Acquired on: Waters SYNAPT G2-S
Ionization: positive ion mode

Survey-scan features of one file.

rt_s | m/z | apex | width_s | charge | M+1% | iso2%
322 | 290.858 | 5.7e2 | 96 | - | - | -
322 | 267.058 | 4.9e2 | 28 | - | - | -
322 | 282.221 | 4.3e2 | 45 | - | - | -
322 | 193.086 | 3.8e2 | 36 | - | - | -
322 | 307.150 | 2.9e2 | 23 | - | - | -
322 | 192.922 | 2.7e2 | 36 | - | - | -
322 | 520.218 | 2.2e2 | 23 | - | - | -
327 | 115.055 | 1.4e3 | 16 | - | - | -
327 | 114.972 | 1.1e3 | 85 | - | - | -
327 | 331.208 | 7.8e2 | 28 | - | - | -
327 | 147.044 | 5.8e2 | 20 | - | - | -
327 | 405.114 | 5.5e2 | 45 | - | - | -
327 | 102.014 | 4.2e2 | 56 | - | - | -
327 | 167.036 | 4.2e2 | 20 | - | - | -
327 | 236.165 | 3.9e2 | 33 | - | - | -
327 | 168.102 | 3.7e2 | 28 | - | - | -
327 | 107.049 | 3.7e2 | 60 | - | - | -
327 | 140.994 | 3.0e2 | 36 | - | - | -
331 | 203.066 | 1.8e3 | 12 | - | - | -
331 | 407.130 | 1.7e3 | 21 | - | - | -
331 | 377.084 | 1.4e3 | 12 | - | - | -
331 | 473.196 | 1.4e3 | 23 | - | - | -
331 | 209.049 | 1.3e3 | 20 | - | - | -
331 | 270.907 | 4.4e2 | 81 | - | - | -
331 | 197.916 | 4.3e2 | 49 | - | - | -
335 | 535.248 | 1.3e3 | 23 | - | - | -
335 | 305.186 | 1.2e3 | 89 | - | - | -
335 | 131.951 | 8.3e2 | 73 | - | - | -
335 | 222.959 | 5.2e2 | 145 | - | - | -
335 | 103.956 | 3.7e2 | 81 | - | - | -
339 | 425.141 | 2.5e3 | 16 | - | - | -
339 | 345.187 | 1.4e3 | 40 | - | - | -
339 | 313.165 | 7.7e2 | 13 | - | - | -
339 | 167.071 | 5.7e2 | 29 | - | - | -
339 | 184.886 | 5.3e2 | 128 | - | - | -
339 | 360.180 | 4.9e2 | 28 | - | - | -
344 | 486.232 | 2.5e3 | 20 | - | - | -
344 | 125.097 | 2.5e3 | 20 | - | - | -
344 | 407.165 | 1.1e3 | 41 | - | - | -
344 | 159.957 | 6.5e2 | 157 | - | - | -
347 | 447.127 | 1.4e3 | 15 | - | - | -
347 | 415.156 | 6.6e2 | 32 | - | - | -
347 | 279.155 | 4.6e2 | 45 | - | - | -
351 | 165.055 | 2.4e3 | 37 | - | - | -
351 | 231.100 | 2.0e3 | 65 | - | - | -
351 | 221.116 | 1.5e3 | 20 | - | - | -
351 | 289.104 | 9.9e2 | 25 | - | - | -
351 | 205.123 | 7.6e2 | 34 | - | - | -
356 | 157.102 | 2.3e3 | 17 | - | - | -
356 | 175.112 | 2.0e3 | 70 | - | - | -
356 | 169.102 | 2.0e3 | 57 | - | - | -
356 | 165.070 | 1.8e3 | 54 | - | - | -
356 | 449.139 | 1.6e3 | 12 | - | - | -
356 | 137.060 | 1.4e3 | 53 | - | - | -
356 | 187.112 | 1.1e3 | 46 | - | - | -
356 | 236.168 | 1.1e3 | 29 | - | - | -
356 | 209.116 | 9.9e2 | 62 | - | - | -
356 | 141.019 | 9.1e2 | 24 | - | - | -
356 | 282.222 | 6.3e2 | 20 | - | - | -
359 | 265.142 | 2.4e3 | 32 | - | - | -
359 | 217.123 | 2.0e3 | 20 | - | - | -
359 | 441.170 | 1.9e3 | 44 | - | - | -
359 | 281.137 | 1.4e3 | 41 | - | - | -
359 | 214.987 | 1.3e3 | 49 | - | - | -
359 | 199.112 | 8.8e2 | 32 | - | - | -
359 | 301.106 | 7.3e2 | 49 | - | - | -
359 | 175.075 | 7.0e2 | 29 | - | - | -
359 | 443.185 | 6.1e2 | 34 | - | - | -
364 | 105.070 | 2.5e3 | 42 | - | - | -
364 | 427.156 | 2.1e3 | 34 | - | - | -
364 | 203.143 | 1.8e3 | 70 | - | - | -
364 | 433.147 | 1.0e3 | 37 | - | - | -
364 | 217.085 | 5.5e2 | 29 | - | - | -
368 | 121.066 | 2.3e3 | 17 | - | - | -
368 | 149.133 | 2.3e3 | 70 | - | - | -
368 | 221.154 | 2.0e3 | 61 | - | - | -
368 | 225.163 | 1.7e3 | 46 | - | - | -
368 | 223.132 | 1.2e3 | 41 | - | - | -
368 | 159.081 | 1.2e3 | 42 | - | - | -
368 | 397.183 | 1.0e3 | 46 | - | - | -
368 | 107.050 | 6.9e2 | 24 | - | - | -
372 | 235.132 | 2.5e3 | 49 | - | - | -
372 | 187.148 | 2.1e3 | 21 | - | - | -
372 | 435.161 | 1.8e3 | 29 | - | - | -
372 | 233.153 | 1.8e3 | 45 | - | - | -
372 | 297.221 | 1.7e3 | 24 | - | - | -
372 | 315.134 | 1.7e3 | 33 | - | - | -
372 | 551.279 | 1.5e3 | 61 | - | - | -
372 | 259.094 | 9.2e2 | 53 | - | - | -
372 | 317.145 | 8.9e2 | 41 | - | - | -
376 | 281.172 | 2.4e3 | 17 | - | - | -
376 | 159.117 | 2.4e3 | 66 | - | - | -
376 | 205.159 | 2.3e3 | 21 | - | - | -
376 | 319.152 | 1.4e3 | 24 | - | - | -
376 | 381.189 | 1.3e3 | 42 | - | - | -
376 | 333.240 | 1.2e3 | 34 | - | - | -
376 | 195.138 | 1.0e3 | 58 | - | - | -
376 | 447.163 | 9.4e2 | 37 | - | - | -
376 | 173.097 | 8.0e2 | 66 | - | - | -
380 | 171.117 | 2.4e3 | 16 | - | - | -
380 | 128.063 | 2.2e3 | 54 | - | - | -
380 | 317.138 | 1.8e3 | 21 | - | - | -
380 | 299.126 | 1.7e3 | 21 | - | - | -
380 | 185.133 | 1.4e3 | 58 | - | - | -
380 | 117.070 | 1.3e3 | 86 | - | - | -
380 | 175.148 | 1.3e3 | 82 | - | - | -
380 | 189.128 | 1.3e3 | 78 | - | - | -
380 | 161.060 | 1.1e3 | 41 | - | - | -
384 | 401.213 | 1.8e3 | 21 | - | - | -
384 | 349.199 | 1.6e3 | 58 | - | - | -
384 | 499.216 | 1.5e3 | 45 | - | - | -
384 | 503.224 | 1.4e3 | 63 | - | - | -
384 | 307.116 | 1.3e3 | 36 | - | - | -
384 | 163.112 | 1.2e3 | 41 | - | - | -
384 | 393.223 | 1.0e3 | 66 | - | - | -
388 | 399.161 | 2.3e3 | 29 | - | - | -
388 | 169.123 | 2.0e3 | 25 | - | - | -
388 | 305.172 | 1.9e3 | 12 | - | - | -
388 | 463.192 | 1.7e3 | 42 | - | - | -
388 | 219.138 | 1.5e3 | 75 | - | - | -
388 | 325.163 | 1.1e3 | 33 | - | - | -
388 | 363.177 | 1.1e3 | 41 | - | - | -
388 | 351.177 | 9.5e2 | 66 | - | - | -
388 | 411.235 | 8.7e2 | 33 | - | - | -
388 | 275.201 | 8.3e2 | 49 | - | - | -
388 | 302.140 | 7.4e2 | 33 | - | - | -
388 | 395.240 | 7.4e2 | 54 | - | - | -
393 | 109.102 | 2.5e3 | 53 | - | - | -
393 | 143.087 | 2.4e3 | 20 | - | - | -
393 | 233.117 | 2.1e3 | 54 | - | - | -
393 | 435.198 | 2.0e3 | 45 | - | - | -
393 | 115.055 | 1.9e3 | 61 | - | - | -
393 | 118.066 | 1.8e3 | 78 | - | - | -
393 | 249.147 | 1.7e3 | 41 | - | - | -
393 | 319.242 | 1.6e3 | 29 | - | - | -
393 | 201.164 | 1.6e3 | 75 | - | - | -
393 | 479.187 | 1.3e3 | 41 | - | - | -
393 | 241.195 | 1.3e3 | 54 | - | - | -
393 | 177.128 | 1.1e3 | 90 | - | - | -
393 | 307.152 | 1.1e3 | 70 | - | - | -
393 | 229.159 | 9.7e2 | 73 | - | - | -
393 | 337.163 | 9.1e2 | 78 | - | - | -
393 | 324.216 | 8.5e2 | 17 | - | - | -
396 | 427.194 | 2.5e3 | 25 | - | - | -
396 | 151.112 | 2.3e3 | 41 | - | - | -
396 | 263.163 | 2.0e3 | 45 | - | - | -
396 | 443.187 | 1.7e3 | 24 | - | - | -
396 | 331.191 | 1.4e3 | 25 | - | - | -
396 | 177.091 | 1.3e3 | 78 | - | - | -
396 | 333.206 | 1.1e3 | 49 | - | - | -
401 | 429.206 | 1.8e3 | 16 | - | - | -
401 | 205.087 | 1.4e3 | 49 | - | - | -
401 | 339.177 | 1.0e3 | 49 | - | - | -
401 | 335.182 | 8.4e2 | 74 | - | - | -
401 | 319.150 | 8.1e2 | 34 | - | - | -
401 | 283.169 | 6.6e2 | 42 | - | - | -
405 | 481.203 | 2.4e3 | 25 | - | - | -
405 | 483.218 | 2.1e3 | 29 | - | - | -
405 | 189.164 | 2.0e3 | 46 | - | - | -
405 | 301.215 | 1.5e3 | 37 | - | - | -
405 | 303.157 | 1.4e3 | 49 | - | - | -
405 | 375.176 | 1.4e3 | 24 | - | - | -
405 | 277.178 | 1.3e3 | 24 | - | - | -
405 | 247.169 | 1.2e3 | 73 | - | - | -
405 | 251.163 | 8.6e2 | 70 | - | - | -
405 | 261.184 | 8.3e2 | 29 | - | - | -
408 | 235.169 | 2.2e3 | 37 | - | - | -
408 | 217.032 | 2.1e3 | 16 | - | - | -
408 | 275.162 | 1.6e3 | 24 | - | - | -
408 | 203.106 | 1.0e3 | 37 | - | - | -
408 | 337.199 | 8.7e2 | 34 | - | - | -
408 | 267.157 | 6.3e2 | 29 | - | - | -
408 | 489.207 | 5.1e2 | 34 | - | - | -
413 | 323.183 | 2.0e3 | 54 | - | - | -
413 | 391.209 | 1.9e3 | 37 | - | - | -
413 | 409.222 | 1.8e3 | 17 | - | - | -
413 | 438.182 | 1.7e3 | 46 | - | - | -
413 | 193.122 | 1.7e3 | 32 | - | - | -
413 | 309.167 | 1.7e3 | 58 | - | - | -
413 | 521.270 | 1.7e3 | 24 | - | - | -
413 | 509.235 | 1.6e3 | 29 | - | - | -
413 | 531.216 | 1.6e3 | 53 | - | - | -
413 | 539.279 | 1.2e3 | 32 | - | - | -
413 | 347.183 | 1.2e3 | 58 | - | - | -
413 | 365.193 | 1.0e3 | 58 | - | - | -
413 | 343.187 | 9.6e2 | 29 | - | - | -
413 | 273.184 | 9.2e2 | 46 | - | - | -
413 | 375.215 | 5.6e2 | 44 | - | - | -
417 | 239.163 | 1.9e3 | 66 | - | - | -
417 | 381.314 | 1.9e3 | 24 | - | - | -
417 | 147.079 | 5.4e2 | 32 | - | - | -
422 | 265.178 | 2.5e3 | 29 | - | - | -
422 | 213.163 | 1.9e3 | 22 | - | - | -
422 | 649.352 | 1.8e3 | 25 | - | - | -
422 | 207.174 | 1.1e3 | 29 | - | - | -
422 | 265.142 | 1.0e3 | 17 | - | - | -
425 | 395.166 | 2.4e3 | 20 | - | - | -
425 | 267.171 | 1.8e3 | 20 | - | - | -
425 | 163.149 | 1.5e3 | 29 | - | - | -
425 | 631.343 | 1.5e3 | 20 | - | - | -
